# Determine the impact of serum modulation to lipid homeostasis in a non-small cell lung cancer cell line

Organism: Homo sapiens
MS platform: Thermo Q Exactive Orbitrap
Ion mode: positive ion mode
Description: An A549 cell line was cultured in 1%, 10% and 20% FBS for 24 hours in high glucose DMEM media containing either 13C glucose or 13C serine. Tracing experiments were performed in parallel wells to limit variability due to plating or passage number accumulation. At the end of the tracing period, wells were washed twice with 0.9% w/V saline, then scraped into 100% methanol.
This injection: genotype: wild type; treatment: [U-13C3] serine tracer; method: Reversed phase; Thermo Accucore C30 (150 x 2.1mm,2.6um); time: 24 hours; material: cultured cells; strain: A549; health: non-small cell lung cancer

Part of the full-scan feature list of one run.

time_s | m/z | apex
709 | 386.326 | 8.3e4
711 | 228.195 | 2.4e5
712 | 408.308 | 1.4e5
718 | 523.299 | 1.5e5
726 | 402.357 | 1.1e5
727 | 297.278 | 1.1e5
734 | 582.206 | 1.3e5
736 | 339.286 | 1.2e5
739 | 395.388 | 2.5e5
739 | 440.446 | 8.9e4
740 | 412.414 | 1.1e5
746 | 678.470 | 9.9e4
746 | 400.378 | 8.7e4
748 | 295.299 | 1.2e5
749 | 575.256 | 8.0e4
750 | 656.225 | 1.4e5
754 | 298.310 | 8.6e4
757 | 393.297 | 9.5e4
766 | 628.194 | 5.6e5
769 | 340.393 | 8.4e4
771 | 279.158 | 2.9e5
772 | 435.321 | 9.2e4
773 | 561.376 | 2.3e5
773 | 556.420 | 1.8e5
773 | 449.336 | 1.4e5
773 | 454.292 | 3.2e5
773 | 482.456 | 1.1e5
773 | 422.325 | 8.0e4
774 | 510.487 | 9.1e4
774 | 630.191 | 1.6e5
775 | 543.408 | 3.3e5
775 | 465.429 | 1.2e5
775 | 1193.818 | 8.9e4
775 | 819.516 | 5.2e5
775 | 408.310 | 7.9e4
776 | 552.402 | 8.1e4
777 | 431.238 | 1.3e5
777 | 464.372 | 9.0e4
780 | 522.204 | 1.5e5
784 | 298.310 | 2.1e5
787 | 703.213 | 1.7e5
788 | 416.373 | 3.1e5
788 | 393.297 | 2.7e5
788 | 311.294 | 2.3e5
790 | 372.318 | 1.0e5
790 | 341.305 | 1.0e5
791 | 336.326 | 1.0e5
796 | 369.351 | 9.5e4
796 | 312.326 | 3.0e5
813 | 401.341 | 9.5e4
818 | 313.321 | 2.2e5
822 | 538.145 | 1.5e5
825 | 730.244 | 1.3e5
827 | 540.498 | 9.0e4
831 | 703.213 | 4.2e5
831 | 731.245 | 8.9e4
839 | 383.330 | 8.8e4
842 | 441.334 | 1.9e5
842 | 554.515 | 8.8e4
844 | 749.543 | 1.1e5
847 | 549.416 | 9.4e4
850 | 494.360 | 1.6e5
850 | 342.336 | 9.5e4
853 | 488.446 | 8.7e4
854 | 460.414 | 1.3e5
855 | 369.428 | 2.3e5
856 | 435.419 | 9.4e4
859 | 598.219 | 8.3e4
860 | 298.310 | 6.0e5
860 | 334.307 | 2.3e5
861 | 623.644 | 9.2e4
861 | 446.420 | 8.3e4
861 | 510.487 | 8.1e4
863 | 437.435 | 3.6e5
863 | 597.222 | 1.4e5
863 | 459.416 | 8.4e4
864 | 454.461 | 2.8e5
864 | 749.543 | 2.2e5
864 | 482.493 | 1.5e5
868 | 596.222 | 3.2e5
870 | 652.490 | 3.2e5
878 | 484.472 | 1.6e5
878 | 512.504 | 9.8e4
878 | 489.427 | 1.1e5
881 | 524.504 | 1.5e5
881 | 552.535 | 1.2e5
881 | 507.477 | 1.1e5
882 | 746.519 | 9.9e4
884 | 367.318 | 3.6e5
884 | 613.163 | 2.2e5
885 | 678.506 | 4.8e5
886 | 623.386 | 2.4e5
886 | 668.443 | 1.8e5
887 | 640.412 | 1.3e5
889 | 612.163 | 4.9e5
889 | 776.296 | 4.8e5
889 | 793.322 | 1.3e5
890 | 821.354 | 2.7e5
890 | 355.368 | 4.6e5
890 | 758.285 | 3.9e5
890 | 798.278 | 2.5e5
890 | 552.196 | 9.8e4
891 | 778.230 | 4.7e5
891 | 675.675 | 3.6e5
891 | 791.307 | 2.7e5
891 | 283.069 | 2.5e5
891 | 820.341 | 1.4e5
891 | 322.077 | 1.3e5
891 | 376.297 | 1.3e5
891 | 472.436 | 1.1e5
892 | 321.315 | 2.7e5
892 | 796.262 | 2.6e5
892 | 804.263 | 1.3e5
892 | 722.533 | 7.8e4
892 | 697.657 | 1.4e5
893 | 819.339 | 4.3e5
893 | 327.344 | 2.8e5
893 | 614.160 | 1.5e5
894 | 554.515 | 8.6e4
895 | 369.336 | 9.6e4
895 | 729.525 | 1.2e5
897 | 728.522 | 2.9e5
897 | 441.297 | 1.9e5
900 | 407.269 | 9.2e4
902 | 606.449 | 9.7e4
902 | 650.475 | 1.5e5
903 | 488.394 | 8.7e4
903 | 464.373 | 2.2e5
903 | 867.516 | 2.1e5
904 | 419.315 | 4.5e5
904 | 911.480 | 3.7e5
904 | 673.527 | 1.4e5
904 | 329.156 | 1.2e5
904 | 969.438 | 8.2e4
906 | 352.232 | 8.7e4
906 | 704.522 | 1.7e5
908 | 350.341 | 8.3e4
908 | 647.421 | 2.3e5
909 | 810.527 | 1.5e5
909 | 433.331 | 1.3e5
914 | 397.146 | 4.1e5
914 | 645.272 | 1.4e5
914 | 389.250 | 1.0e5
915 | 666.506 | 1.0e5
915 | 665.432 | 8.3e4
916 | 710.490 | 1.5e5
916 | 682.459 | 1.3e5
918 | 860.543 | 9.7e4
919 | 349.204 | 8.0e4
920 | 791.307 | 1.4e5
921 | 582.544 | 1.2e5
921 | 568.527 | 8.0e4
921 | 385.415 | 7.9e4
924 | 886.558 | 2.8e5
925 | 676.490 | 1.7e5
928 | 670.241 | 4.8e5
928 | 692.521 | 1.1e5
930 | 791.307 | 1.8e5
930 | 796.262 | 9.5e4
931 | 671.242 | 2.3e5
931 | 398.362 | 8.1e4
932 | 836.542 | 8.3e4
933 | 714.587 | 9.4e4
935 | 661.526 | 8.1e4
935 | 388.357 | 1.0e5
936 | 649.401 | 1.7e5
937 | 666.427 | 1.9e5
937 | 694.458 | 1.5e5
938 | 492.404 | 1.5e5
939 | 776.579 | 5.6e5
940 | 447.346 | 2.9e5
941 | 469.328 | 1.5e5
941 | 739.505 | 9.1e4
941 | 463.377 | 8.1e4
941 | 819.338 | 1.4e5
941 | 774.280 | 1.3e5
943 | 791.307 | 2.7e5
944 | 878.281 | 2.0e5
944 | 880.280 | 9.8e4
944 | 876.289 | 8.3e4
945 | 686.182 | 5.7e5
945 | 793.323 | 1.1e5
945 | 470.332 | 8.6e4
945 | 758.284 | 8.6e4
946 | 886.559 | 3.4e5
946 | 701.429 | 2.1e5
947 | 879.282 | 1.1e5
947 | 689.179 | 9.3e4
947 | 919.332 | 8.1e4
947 | 735.564 | 8.0e4
947 | 874.274 | 1.7e5
947 | 891.514 | 8.5e4
949 | 626.215 | 1.4e5
949 | 724.547 | 1.0e5
950 | 694.459 | 9.0e4
950 | 649.401 | 3.2e5
950 | 752.521 | 1.4e5
952 | 477.466 | 1.1e5
956 | 501.463 | 9.9e4
957 | 479.482 | 3.8e5
